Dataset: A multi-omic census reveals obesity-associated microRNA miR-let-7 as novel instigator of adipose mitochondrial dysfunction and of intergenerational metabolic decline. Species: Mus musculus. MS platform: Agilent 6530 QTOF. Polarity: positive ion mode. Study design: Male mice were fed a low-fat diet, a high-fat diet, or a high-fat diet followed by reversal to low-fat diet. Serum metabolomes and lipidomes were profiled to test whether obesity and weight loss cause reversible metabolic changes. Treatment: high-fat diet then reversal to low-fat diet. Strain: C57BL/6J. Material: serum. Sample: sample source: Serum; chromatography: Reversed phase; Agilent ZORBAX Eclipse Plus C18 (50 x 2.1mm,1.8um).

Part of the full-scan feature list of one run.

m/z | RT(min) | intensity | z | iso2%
64.017 | 0.87 | 4.5e4 | - | -
300.896 | 0.87 | 1.8e4 | - | -
232.909 | 0.87 | 1.7e4 | - | -
368.884 | 0.88 | 1.4e4 | - | -
90.977 | 0.89 | 4.8e4 | - | -
158.964 | 0.89 | 3.7e4 | - | -
430.914 | 0.89 | 2.1e4 | - | -
498.901 | 0.89 | 1.4e4 | - | -
566.889 | 0.89 | 1.2e4 | - | -
702.863 | 0.89 | 9.3e3 | - | -
770.850 | 0.89 | 7.8e3 | - | -
226.952 | 0.89 | 1.2e5 | 1 | -
362.927 | 0.89 | 2.3e4 | 1 | -
242.926 | 0.89 | 1.8e4 | - | -
294.939 | 0.89 | 1.4e4 | - | -
378.900 | 0.89 | 5.1e3 | - | -
446.888 | 0.89 | 4.4e3 | - | -
352.898 | 0.90 | 7.5e3 | - | -
420.886 | 0.90 | 7.3e3 | - | -
556.860 | 0.90 | 5.5e3 | - | -
216.923 | 0.90 | 3.4e4 | - | -
218.921 | 0.90 | 1.2e4 | - | -
206.894 | 0.91 | 9.6e3 | - | -
208.892 | 0.91 | 5.0e3 | - | -
80.948 | 0.91 | 1.4e4 | - | -
96.922 | 0.91 | 5.4e3 | - | -
219.082 | 0.91 | 5.2e3 | - | -
82.946 | 0.91 | 4.8e3 | - | -
348.080 | 0.93 | 4.7e3 | - | -
280.093 | 0.94 | 2.8e4 | 1 | -
296.067 | 0.94 | 1.6e4 | 1 | 7
128.068 | 0.95 | 1.5e4 | - | -
191.041 | 0.95 | 5.0e3 | - | -
185.035 | 0.95 | 4.4e3 | - | -
104.107 | 0.95 | 2.3e5 | 1 | -
106.087 | 0.95 | 5.0e4 | 1 | -
175.119 | 0.95 | 2.0e4 | - | -
169.986 | 0.95 | 5.3e3 | - | -
147.077 | 0.96 | 4.5e4 | - | -
219.027 | 0.96 | 3.3e4 | - | -
169.059 | 0.96 | 2.1e4 | - | -
130.050 | 0.96 | 1.4e4 | 1 | -
258.111 | 0.96 | 5.6e3 | - | -
148.004 | 0.96 | 5.3e3 | - | -
196.866 | 0.96 | 4.4e3 | - | -
203.053 | 0.96 | 3.1e5 | 1 | 2
383.116 | 0.96 | 6.2e4 | 1 | 4
156.044 | 0.96 | 1.0e4 | - | -
120.066 | 0.96 | 9.1e3 | - | -
261.013 | 0.96 | 7.6e3 | - | -
318.970 | 0.96 | 7.5e3 | - | -
198.086 | 0.96 | 6.6e3 | 1 | -
145.050 | 0.96 | 5.2e3 | - | -
221.186 | 0.96 | 4.6e3 | - | -
140.068 | 0.97 | 4.4e4 | 1 | -
320.967 | 0.97 | 4.4e3 | - | -
162.113 | 0.98 | 1.9e5 | 1 | -
223.093 | 0.98 | 9.2e3 | 1 | -
279.192 | 0.98 | 6.4e3 | 1 | -
184.094 | 0.98 | 1.2e4 | 1 | -
193.155 | 0.98 | 1.0e4 | 1 | -
257.147 | 0.98 | 8.9e3 | - | -
241.103 | 0.98 | 5.8e3 | 1 | -
61.041 | 0.99 | 1.5e5 | 1 | -
121.068 | 0.99 | 4.4e4 | - | -
114.066 | 0.99 | 8.7e3 | - | -
118.086 | 1.00 | 5.1e4 | 1 | -
203.148 | 1.00 | 2.0e4 | 1 | -
136.048 | 1.00 | 1.1e4 | - | -
427.095 | 1.00 | 5.9e3 | 1 | -
449.078 | 1.00 | 4.5e3 | 1 | -
170.033 | 1.00 | 1.7e4 | 1 | 8
164.094 | 1.00 | 1.1e4 | - | -
132.077 | 1.01 | 3.2e5 | 1 | 1
154.059 | 1.01 | 3.5e4 | - | -
271.138 | 1.01 | 9.5e3 | 1 | -
249.156 | 1.01 | 4.6e4 | 1 | -
116.071 | 1.02 | 1.0e5 | 1 | -
263.147 | 1.02 | 1.0e4 | 1 | -
146.118 | 1.02 | 4.6e4 | - | -
147.114 | 1.02 | 6.5e3 | - | -
70.066 | 1.02 | 4.8e3 | - | -
187.058 | 1.04 | 6.0e3 | - | -
366.223 | 1.05 | 4.4e3 | 1 | -
147.109 | 1.06 | 5.3e3 | - | -
176.164 | 1.06 | 6.3e3 | - | -
164.923 | 1.06 | 5.7e3 | - | -
231.047 | 1.08 | 5.2e3 | - | -
64.017 | 1.09 | 2.4e4 | 1 | -
348.071 | 1.11 | 5.0e4 | 1 | 3
370.053 | 1.11 | 3.1e4 | 1 | 3
392.035 | 1.11 | 1.6e4 | 1 | -
449.994 | 1.11 | 5.9e3 | 1 | 35
229.119 | 1.11 | 4.4e3 | - | -
212.103 | 1.11 | 4.4e3 | - | -
136.057 | 1.12 | 4.7e3 | - | -
266.075 | 1.13 | 1.2e4 | 1 | -
244.093 | 1.13 | 1.1e4 | 1 | -
112.051 | 1.13 | 9.7e3 | - | -
487.177 | 1.13 | 5.1e3 | 1 | -
136.061 | 1.14 | 5.0e3 | - | -
203.140 | 1.14 | 5.1e3 | 1 | -
178.993 | 1.16 | 1.6e4 | 1 | -
386.046 | 1.17 | 8.8e3 | 1 | -
132.987 | 1.17 | 5.5e3 | - | -
364.065 | 1.17 | 1.2e4 | - | -
200.975 | 1.17 | 5.2e3 | - | -
160.134 | 1.18 | 3.7e5 | 1 | -
219.098 | 1.20 | 5.3e3 | - | -
118.087 | 1.21 | 1.1e6 | 1 | 1
72.082 | 1.21 | 3.1e5 | 1 | -
171.074 | 1.21 | 1.1e4 | 1 | -
149.092 | 1.21 | 1.0e4 | 1 | -
162.051 | 1.21 | 7.6e3 | 1 | -
140.068 | 1.22 | 6.1e3 | - | -
130.086 | 1.23 | 3.4e4 | 1 | -
148.095 | 1.23 | 5.6e3 | - | -
267.060 | 1.23 | 4.8e3 | - | -
134.081 | 1.24 | 3.4e4 | 1 | -
190.993 | 1.24 | 5.8e3 | - | -
156.063 | 1.25 | 7.8e4 | 1 | 1
133.062 | 1.25 | 1.6e4 | - | -
155.043 | 1.26 | 2.1e4 | - | -
115.051 | 1.26 | 6.3e3 | - | -
302.121 | 1.27 | 8.5e3 | 1 | -
262.129 | 1.27 | 7.2e3 | 1 | -
280.140 | 1.27 | 2.7e4 | 1 | 3
455.189 | 1.28 | 2.1e4 | 1 | 5
112.051 | 1.28 | 1.8e4 | - | -
228.098 | 1.28 | 7.3e3 | 1 | -
250.080 | 1.28 | 5.2e3 | - | -
196.097 | 1.28 | 6.9e3 | 1 | -
139.050 | 1.28 | 5.0e3 | - | -
211.069 | 1.29 | 6.8e3 | - | -
168.066 | 1.30 | 2.2e4 | 1 | -
150.055 | 1.30 | 9.8e3 | - | -
192.160 | 1.31 | 1.4e4 | 1 | -
118.050 | 1.32 | 4.8e3 | - | -
403.011 | 1.33 | 5.1e3 | 1 | -
204.124 | 1.34 | 1.1e6 | 1 | 1
381.029 | 1.34 | 7.9e3 | 1 | -
226.105 | 1.34 | 7.2e3 | - | -
213.000 | 1.34 | 6.3e3 | - | -
85.029 | 1.34 | 4.5e3 | - | -
169.036 | 1.34 | 1.5e5 | 1 | 1
191.018 | 1.34 | 7.4e3 | - | -
145.050 | 1.34 | 6.0e3 | - | -
447.690 | 1.34 | 5.2e3 | 2 | -
253.046 | 1.35 | 1.4e4 | - | -
198.037 | 1.35 | 4.4e3 | - | -
308.033 | 1.35 | 1.5e4 | - | -
330.017 | 1.35 | 1.1e4 | - | -
308.085 | 1.35 | 6.8e3 | - | -
123.056 | 1.36 | 4.6e4 | 1 | -
148.045 | 1.36 | 7.6e3 | 1 | -
182.042 | 1.37 | 7.2e3 | 1 | -
278.573 | 1.37 | 1.2e4 | 2 | -
556.137 | 1.37 | 1.0e4 | 1 | 15
194.022 | 1.38 | 5.8e3 | - | -
150.059 | 1.38 | 5.3e5 | 1 | 5
159.028 | 1.38 | 7.9e4 | - | -
133.032 | 1.38 | 5.7e4 | 1 | -
104.054 | 1.38 | 3.6e4 | 1 | 7
295.066 | 1.38 | 3.4e4 | 1 | -
286.098 | 1.38 | 1.7e4 | 1 | 7
135.005 | 1.38 | 1.5e4 | - | -
113.021 | 1.38 | 1.2e4 | 1 | -
56.050 | 1.38 | 1.1e4 | - | -
104.105 | 1.38 | 7.0e3 | 1 | -
102.055 | 1.38 | 7.0e3 | - | -
137.046 | 1.39 | 1.9e5 | 1 | -
175.002 | 1.39 | 1.7e4 | - | -
205.029 | 1.39 | 9.9e3 | - | -
91.039 | 1.39 | 5.9e3 | - | -
184.058 | 1.40 | 2.0e4 | - | -
162.076 | 1.40 | 1.5e4 | - | -
116.071 | 1.40 | 1.2e4 | - | -
162.110 | 1.40 | 9.0e3 | 1 | -
144.066 | 1.40 | 6.1e3 | - | -
451.006 | 1.40 | 4.7e3 | - | -
215.017 | 1.42 | 3.7e5 | 1 | 2
229.155 | 1.42 | 8.8e4 | 1 | 2
210.061 | 1.42 | 2.8e4 | 1 | -
132.077 | 1.42 | 1.9e4 | - | -
409.020 | 1.42 | 1.8e4 | 1 | 5
147.077 | 1.42 | 1.5e4 | - | -
224.149 | 1.42 | 1.3e4 | 1 | -
106.086 | 1.42 | 1.1e4 | - | -
193.035 | 1.42 | 9.6e3 | 1 | -
147.028 | 1.42 | 9.1e3 | - | -
407.040 | 1.42 | 8.6e3 | 1 | -
615.035 | 1.42 | 5.0e3 | - | -
139.003 | 1.42 | 4.9e3 | - | -
230.991 | 1.42 | 2.4e4 | 1 | 10
129.018 | 1.42 | 2.0e4 | - | -
175.023 | 1.42 | 1.6e4 | 1 | -
429.024 | 1.42 | 1.5e4 | 1 | -
438.980 | 1.42 | 1.2e4 | 1 | 12
314.088 | 1.42 | 1.2e4 | - | -
274.092 | 1.42 | 6.0e3 | - | -
